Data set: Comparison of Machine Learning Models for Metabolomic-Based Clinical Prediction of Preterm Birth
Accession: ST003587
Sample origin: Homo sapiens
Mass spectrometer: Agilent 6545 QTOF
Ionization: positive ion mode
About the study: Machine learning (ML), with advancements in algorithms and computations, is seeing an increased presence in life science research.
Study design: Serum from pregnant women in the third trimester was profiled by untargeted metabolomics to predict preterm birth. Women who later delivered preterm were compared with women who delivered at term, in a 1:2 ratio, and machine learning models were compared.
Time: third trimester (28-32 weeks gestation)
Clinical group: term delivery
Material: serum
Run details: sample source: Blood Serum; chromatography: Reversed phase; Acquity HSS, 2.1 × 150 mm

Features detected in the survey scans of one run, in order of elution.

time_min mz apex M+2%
8.85 696.456 7.8e2 -
8.85 432.251 7.2e2 -
8.85 425.147 6.2e2 -
8.85 823.376 5.9e2 -
8.86 233.587 3.0e3 -
8.86 160.563 1.9e3 -
8.86 254.100 1.7e3 -
8.86 181.076 1.2e3 -
8.86 404.218 6.7e2 -
8.86 234.149 6.2e2 -
8.87 652.430 1.1e3 -
8.89 564.347 5.9e2 -
8.89 274.179 6.0e2 -
8.90 651.427 3.6e3 -
8.90 267.192 9.2e2 -
8.90 483.302 6.7e2 -
8.91 142.976 1.3e3 -
8.91 449.213 8.0e2 -
8.91 542.332 7.7e2 -
8.91 461.289 5.8e2 -
8.91 644.401 5.7e2 -
8.92 325.161 2.6e3 -
8.92 319.187 2.4e3 -
8.92 296.161 1.9e3 -
8.92 317.171 1.1e3 -
8.92 267.156 8.9e2 -
8.92 247.167 3.8e3 -
8.92 251.197 2.9e3 -
8.92 375.213 7.3e2 -
8.92 241.119 5.8e2 -
8.93 285.107 3.7e3 -
8.93 501.176 8.3e2 -
8.93 289.137 1.7e3 -
8.93 107.966 1.5e3 -
8.93 276.194 9.2e2 -
8.93 313.234 8.3e2 -
8.93 243.090 7.9e2 -
8.93 353.093 6.4e2 -
8.93 283.153 6.3e2 -
8.93 259.127 6.0e2 -
8.93 477.161 5.7e2 -
8.93 273.082 5.7e2 -
8.94 411.204 4.1e3 -
8.94 323.146 3.3e3 -
8.94 125.986 3.2e3 -
8.94 226.951 2.9e3 -
8.94 299.080 2.2e3 -
8.94 238.111 2.0e3 -
8.94 271.086 1.8e3 -
8.94 569.328 1.8e3 -
8.94 90.976 1.7e3 -
8.94 203.102 1.5e3 -
8.94 197.084 1.5e3 -
8.94 341.156 1.3e3 -
8.94 353.192 1.1e3 -
8.94 380.254 9.0e2 -
8.94 285.146 8.9e2 -
8.94 284.116 7.1e2 -
8.94 288.921 6.9e2 -
8.94 396.240 6.9e2 -
8.94 243.941 6.8e2 -
8.94 299.104 6.7e2 -
8.94 324.216 5.6e2 -
8.94 333.059 5.6e2 -
8.94 281.208 1.8e3 -
8.94 297.110 1.3e3 -
8.94 306.206 6.3e2 -
8.95 244.128 1.1e3 -
8.96 447.195 1.5e3 -
8.96 278.208 1.3e3 -
8.96 420.258 5.9e2 -
8.96 297.145 5.7e2 -
8.97 241.177 3.5e3 -
8.97 319.150 6.6e2 -
8.97 249.182 5.9e2 -
8.97 101.949 1.6e3 -
8.97 157.083 1.0e3 -
8.97 520.822 7.3e2 -
8.98 209.189 2.9e3 -
8.98 191.179 1.2e3 -
8.98 354.202 7.9e2 -
8.98 303.192 7.7e2 -
8.98 395.230 1.8e3 -
8.98 518.323 7.4e2 -
8.98 622.388 5.8e2 -
8.99 520.321 1.1e3 -
8.99 261.145 1.0e3 -
8.99 119.086 1.1e3 -
8.99 227.082 1.1e3 -
9.00 851.396 3.3e3 11
9.00 234.148 2.5e3 -
9.00 460.268 2.4e3 -
9.01 295.189 1.3e3 -
9.01 495.829 5.5e2 -
9.02 564.378 1.5e3 -
9.02 498.809 8.5e2 -
9.02 285.203 6.9e2 -
9.02 490.289 2.8e3 -
9.02 253.631 2.6e3 -
9.02 321.202 7.7e2 -
9.02 600.375 6.7e2 -
9.02 187.586 6.5e2 -
9.03 569.328 1.4e3 -
9.03 141.591 5.8e2 -
9.03 255.193 8.3e2 -
9.04 297.239 1.1e3 -
9.04 558.419 6.7e2 -
9.04 254.133 5.8e2 -
9.04 498.307 1.6e3 -
9.04 186.185 8.9e2 -
9.04 310.234 5.8e2 -
9.05 239.162 9.4e2 -
9.06 176.143 3.0e3 -
9.07 476.294 2.3e3 -
9.07 122.097 1.6e3 -
9.07 224.143 1.3e3 -
9.07 335.218 7.0e2 -
9.07 578.362 6.3e2 -
9.08 121.088 1.3e3 -
9.08 238.170 1.6e3 -
9.09 619.401 1.3e3 -
9.09 183.175 7.5e2 -
9.10 239.143 7.5e2 -
9.10 275.161 1.6e3 -
9.10 514.393 6.6e2 -
9.11 454.282 3.1e3 -
9.12 547.344 1.4e3 -
9.12 186.956 1.0e3 -
9.12 251.163 1.3e3 -
9.12 473.145 1.2e3 -
9.13 323.146 2.5e3 -
9.13 454.783 1.4e3 -
9.13 451.163 7.7e2 -
9.13 373.197 6.6e2 -
9.13 451.803 6.2e2 -
9.14 432.268 3.6e3 -
9.14 276.195 2.8e3 -
9.14 307.223 1.4e3 -
9.14 292.190 9.7e2 -
9.14 198.601 8.9e2 -
9.14 556.348 5.8e2 -
9.14 841.547 5.8e2 -
9.15 494.322 1.2e3 -
9.16 278.639 1.8e3 -
9.16 329.207 1.1e3 -
9.16 293.208 6.7e2 -
9.16 255.156 5.9e2 -
9.16 540.305 1.7e3 -
9.16 425.213 1.6e3 -
9.18 335.160 3.7e3 -
9.18 432.770 1.7e3 -
9.18 429.790 7.1e2 -
9.19 445.198 7.2e2 -
9.20 495.189 1.8e3 -
9.20 290.638 9.1e2 -
9.20 512.215 8.0e2 -
9.21 542.323 2.4e3 -
9.21 337.234 1.7e3 -
9.21 365.171 1.5e3 -
9.21 324.141 1.0e3 -
9.21 287.585 5.7e2 -
9.21 445.278 2.5e3 -
9.21 242.117 2.4e3 -
9.21 722.464 8.8e2 -
9.21 427.268 8.6e2 -
9.21 483.225 6.2e2 -
9.21 433.270 5.9e2 -
9.22 564.304 6.7e2 -
9.22 615.380 5.7e2 -
9.23 235.166 9.2e2 -
9.23 410.255 4.0e3 -
9.24 319.187 1.8e3 -
9.24 476.325 1.5e3 -
9.24 797.521 1.1e3 -
9.26 397.254 1.5e3 27
9.26 511.286 1.2e3 -
9.26 311.218 7.7e2 -
9.26 407.777 6.9e2 -
9.26 317.171 5.8e2 -
9.26 439.229 4.4e3 -
9.26 593.367 9.4e2 -
9.27 571.355 1.4e3 -
9.27 244.226 5.8e2 -
9.28 753.495 2.6e3 -
9.28 265.177 6.1e2 -
9.28 475.374 6.0e2 -
9.28 219.174 6.5e2 -
9.30 388.242 3.5e3 -
9.30 305.208 2.7e3 -
9.30 153.591 7.6e2 -
9.30 111.117 5.9e2 -
9.31 279.098 3.5e3 -
9.31 325.198 2.8e3 -
9.31 754.498 9.0e2 -
9.32 549.341 2.1e3 -
9.33 432.299 9.1e2 -
9.34 549.843 1.0e3 -
9.34 279.156 1.0e3 -
9.34 267.192 8.2e2 -
9.35 431.297 4.3e3 -
9.35 710.472 1.6e3 -
9.35 516.305 3.1e3 -
9.35 266.638 2.6e3 -
9.35 680.462 1.4e3 -
9.37 365.171 1.3e3 -
9.37 335.161 4.0e3 -
9.37 366.229 1.1e3 -
9.37 261.182 5.9e2 -
9.38 357.277 1.0e3 -
9.39 321.202 5.7e2 -
9.40 170.097 8.6e2 -
9.41 527.328 2.7e3 -
9.41 415.210 6.4e2 -
9.41 218.107 5.9e2 -
9.41 197.594 9.5e2 -
9.42 353.228 1.3e3 -
9.42 265.213 6.8e2 -
9.42 524.850 6.4e2 -
9.42 439.264 1.6e3 -
9.42 511.286 1.2e3 -
9.42 343.187 6.3e2 -
9.43 157.575 1.0e3 -
9.44 259.168 4.2e3 -
9.44 401.174 4.1e3 -
9.44 551.383 3.2e3 -
9.44 217.158 2.5e3 -
9.44 291.156 2.0e3 -
9.44 234.185 1.7e3 -
9.44 258.080 1.7e3 -
9.44 360.147 1.6e3 -
9.44 231.174 1.4e3 -
9.44 419.148 9.1e2 46
9.44 299.106 7.8e2 -
9.44 175.111 6.9e2 -
9.44 433.257 6.8e2 -
9.44 383.155 6.7e2 -
9.44 641.351 6.7e2 -
9.44 570.356 6.6e2 -
9.44 220.133 3.3e3 -
9.44 453.276 2.3e3 -
9.44 178.088 2.1e3 -
9.44 418.164 2.0e3 -
9.44 315.682 1.5e3 -
9.44 228.101 1.4e3 -
9.44 434.150 1.1e3 -
9.44 421.117 8.2e2 -
9.44 248.200 7.8e2 -
9.44 227.101 7.4e2 -
9.44 211.126 6.5e2 -
9.44 345.182 6.2e2 -
9.45 329.207 3.0e3 -
9.45 573.365 2.8e3 -
9.45 367.208 2.1e3 -
9.45 57.069 1.1e3 -
9.45 391.186 1.1e3 -
9.45 635.335 8.4e2 -
9.45 485.145 2.8e3 -
9.45 299.180 8.9e2 -
9.45 303.155 7.1e2 -
9.45 203.107 5.8e2 -
9.46 325.176 1.0e3 -
9.46 660.487 6.0e2 -
9.46 478.291 1.0e3 -
9.46 502.838 8.8e2 -
9.47 305.208 2.4e3 -
9.47 505.315 3.5e3 -
9.48 295.187 1.3e3 -
9.49 337.104 2.3e3 -
9.49 327.192 5.7e2 -
9.49 387.270 1.1e3 -
9.50 480.825 1.1e3 -
9.50 472.311 6.8e2 -
9.50 289.177 5.6e2 -
9.51 372.108 1.3e3 -
9.51 319.224 1.2e3 -
9.51 483.804 2.4e3 -
9.51 310.156 1.1e3 36
9.51 317.172 9.8e2 -
9.51 350.127 7.4e2 -
9.51 227.200 6.1e2 -
9.52 341.207 3.2e3 -
9.52 715.238 2.1e3 43
9.52 409.140 7.0e2 -
9.52 453.091 5.7e2 -
9.52 215.582 1.5e3 -
9.52 713.240 1.4e3 -
9.52 177.080 6.8e2 -
9.52 644.401 6.5e2 -
9.53 484.305 7.3e2 -
9.54 616.461 6.9e2 -
9.55 483.302 4.5e3 -
9.55 622.389 1.1e3 -
9.56 200.201 7.1e2 -
9.56 504.304 6.6e2 -
9.56 288.632 6.4e2 -
9.56 357.278 2.4e3 -
9.56 209.153 1.1e3 -
9.57 250.179 8.0e2 -
9.57 481.326 6.0e2 -
9.57 478.319 5.6e2 -
9.57 482.323 1.3e3 -
9.57 622.890 6.9e2 -
9.58 236.640 8.2e2 -
9.58 566.320 1.6e3 -
9.58 291.646 1.4e3 -
9.59 544.338 4.5e3 -
9.59 458.811 1.3e3 -
9.59 299.181 1.0e3 -
9.61 347.160 1.3e3 -
9.61 462.292 7.9e2 -
9.62 279.156 1.5e3 -
9.62 459.313 8.1e2 -
9.62 450.298 7.8e2 -
9.62 485.309 7.6e2 -
9.62 677.442 6.8e2 -
9.63 481.276 1.4e3 -
9.63 311.126 9.8e2 -
9.63 271.137 7.1e2 -
9.63 547.283 1.1e3 -
9.63 168.577 1.0e3 -
9.63 259.127 5.9e2 -
9.63 361.233 5.8e2 -
9.64 367.208 8.7e2 -
9.64 572.435 7.6e2 -
9.64 439.235 7.3e2 -
9.64 381.199 7.2e2 -
9.64 321.239 6.6e2 -
9.64 899.589 6.5e2 -
9.64 285.101 6.5e2 -
9.64 548.277 6.0e2 -
9.65 500.273 2.3e3 -
9.65 600.375 1.7e3 -
9.65 363.177 1.5e3 -
9.65 284.331 1.4e3 -
9.65 335.218 1.1e3 -
9.65 313.096 1.1e3 -
9.65 252.126 6.2e2 -
9.65 179.106 3.0e3 -
9.65 439.778 2.5e3 -
9.65 258.623 1.4e3 -
9.65 123.044 1.2e3 -
9.65 235.168 1.1e3 -
9.65 428.285 7.0e2 -
9.66 437.299 6.2e2 -
9.67 524.273 1.3e3 -
9.67 270.623 9.2e2 -
9.67 575.884 7.2e2 -
9.67 347.218 1.6e3 -
9.67 605.385 1.1e3 -
9.68 578.363 2.2e3 -
9.68 436.798 1.1e3 -
9.68 267.174 5.8e2 -
9.68 293.150 8.9e2 -
9.70 780.506 5.6e2 -
9.70 855.563 1.2e3 -
9.70 569.341 1.1e3 -
9.71 590.320 3.4e3 -
9.71 287.632 1.2e3 -
9.71 549.297 6.9e2 -
9.71 610.307 3.7e3 -
9.71 288.633 3.1e3 -
9.71 621.280 1.0e3 -
9.71 303.646 8.7e2 -
9.71 546.794 7.0e2 -
9.71 325.670 6.6e2 -
9.72 568.337 4.1e3 -
9.72 627.298 3.4e3 -
9.72 200.201 1.9e3 -
9.72 287.130 1.4e3 -
9.72 548.298 1.1e3 -
9.72 558.292 8.9e2 -
9.72 271.657 7.5e2 -
9.72 550.302 7.2e2 -
9.72 619.254 6.5e2 -
9.72 275.161 5.9e2 -
9.72 559.295 5.8e2 -
9.72 281.643 5.6e2 -
9.72 801.986 2.3e3 -
9.72 604.290 1.5e3 -
9.72 289.631 1.3e3 -
9.72 798.977 8.7e2 -
9.73 811.537 2.5e3 -
9.73 813.985 8.2e2 -
9.73 560.296 5.6e2 -
9.73 972.575 8.9e2 -
9.74 551.311 1.9e3 -
9.74 300.633 7.9e2 -
9.74 299.218 7.4e2 -
9.76 417.765 2.0e3 -
9.76 557.353 6.9e2 -
9.77 140.068 2.2e3 -
9.77 414.785 8.7e2 -
9.78 219.196 1.7e3 -
9.78 236.221 8.1e2 -
9.78 406.272 5.7e2 -
9.78 233.192 5.7e2 -
9.79 291.192 1.5e3 -
9.79 255.175 9.4e2 -
9.79 307.166 2.0e3 -
9.79 339.192 1.0e3 -
